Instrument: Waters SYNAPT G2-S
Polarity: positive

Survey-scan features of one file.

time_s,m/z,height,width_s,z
827,124.957,1.1e3,47,-
827,116.951,1.1e3,47,-
827,188.938,5.7e2,39,-
827,367.826,5.5e2,52,-
827,186.957,5.4e2,32,-
827,187.406,5.1e2,20,-
827,150.915,4.4e2,55,-
827,260.862,4.4e2,24,-
827,124.977,4.1e2,36,-
827,185.893,3.8e2,23,-
827,155.961,3.4e2,20,-
827,128.951,3.0e2,44,-
827,212.396,3.0e2,28,-
827,305.860,2.9e2,36,-
827,201.865,2.7e2,24,-
827,174.878,2.7e2,28,-
827,146.952,2.6e2,31,-
827,244.866,2.5e2,36,-
827,156.993,2.4e2,31,-
827,235.875,2.3e2,28,-
827,408.789,2.2e2,47,-
827,231.900,1.9e2,43,-
827,217.894,1.7e2,20,-
830,117.935,3.3e3,39,-
830,262.857,3.0e3,28,1
830,114.971,2.5e3,47,-
830,172.977,2.1e3,39,-
830,201.887,1.3e3,44,-
830,276.884,1.2e3,36,-
830,246.863,1.1e3,28,-
830,411.756,1.0e3,28,1
830,234.862,1.0e3,28,-
830,322.890,8.0e2,32,-
830,149.955,6.7e2,36,-
830,172.862,6.2e2,28,-
830,191.932,5.9e2,36,-
830,177.903,5.6e2,20,-
830,152.922,4.9e2,71,-
830,234.943,4.8e2,24,-
830,385.837,4.2e2,67,-
830,114.960,4.1e2,31,-
830,339.831,3.9e2,31,-
830,348.887,3.9e2,47,-
830,129.980,3.4e2,24,-
830,235.869,2.9e2,36,-
830,240.390,2.5e2,20,-
830,206.948,2.4e2,39,-
830,386.834,2.4e2,63,-
830,408.854,2.2e2,31,-
830,471.788,2.2e2,39,-
830,219.926,2.1e2,20,-
830,290.836,1.9e2,16,-
830,215.864,1.5e2,36,-
830,252.828,1.5e2,39,-
835,208.944,2.8e3,55,-
835,218.867,1.0e3,36,-
835,234.863,7.7e2,44,-
835,453.784,7.6e2,23,-
835,192.929,5.4e2,24,-
835,250.954,5.0e2,36,-
835,396.791,4.4e2,32,-
835,149.927,4.4e2,51,-
835,321.886,3.9e2,51,-
835,110.961,3.3e2,41,-
835,183.959,3.2e2,24,-
835,233.879,3.2e2,23,-
835,280.870,3.0e2,28,-
835,277.892,3.0e2,51,-
835,178.910,2.9e2,67,-
835,373.816,2.5e2,59,-
835,157.897,2.5e2,28,-
835,269.870,1.7e2,28,-
838,197.910,7.0e2,31,-
838,270.890,3.7e2,52,-
838,177.968,3.1e2,47,-
838,210.945,2.6e2,24,-
838,153.067,2.5e2,51,-
838,165.922,2.5e2,31,-
838,445.802,2.2e2,23,-
838,202.961,2.1e2,47,-
838,205.962,2.1e2,34,-
838,185.929,2.0e2,44,-
843,270.908,5.6e2,31,1
843,193.930,4.4e2,86,-
843,326.863,2.8e2,47,-
843,168.923,1.8e2,24,-
843,221.163,1.6e2,24,-
846,192.922,7.3e2,39,-
846,131.963,6.2e2,47,-
846,156.966,2.7e2,51,-
846,174.129,2.6e2,39,-
846,135.044,1.4e2,20,-
851,309.937,1.1e3,44,-
851,390.820,2.3e2,32,-
851,252.898,2.1e2,55,-
851,220.932,1.9e2,28,-
854,234.934,1.5e2,31,-
862,270.904,3.0e2,20,-
862,341.030,1.6e2,32,-
862,317.850,1.4e2,31,-
866,183.924,2.3e2,55,-
866,271.903,1.9e2,42,-
870,229.156,3.0e2,44,-
870,158.004,1.5e2,28,-
870,110.977,1.2e2,19,-
870,315.882,1.1e2,24,-
879,119.090,1.4e2,31,-
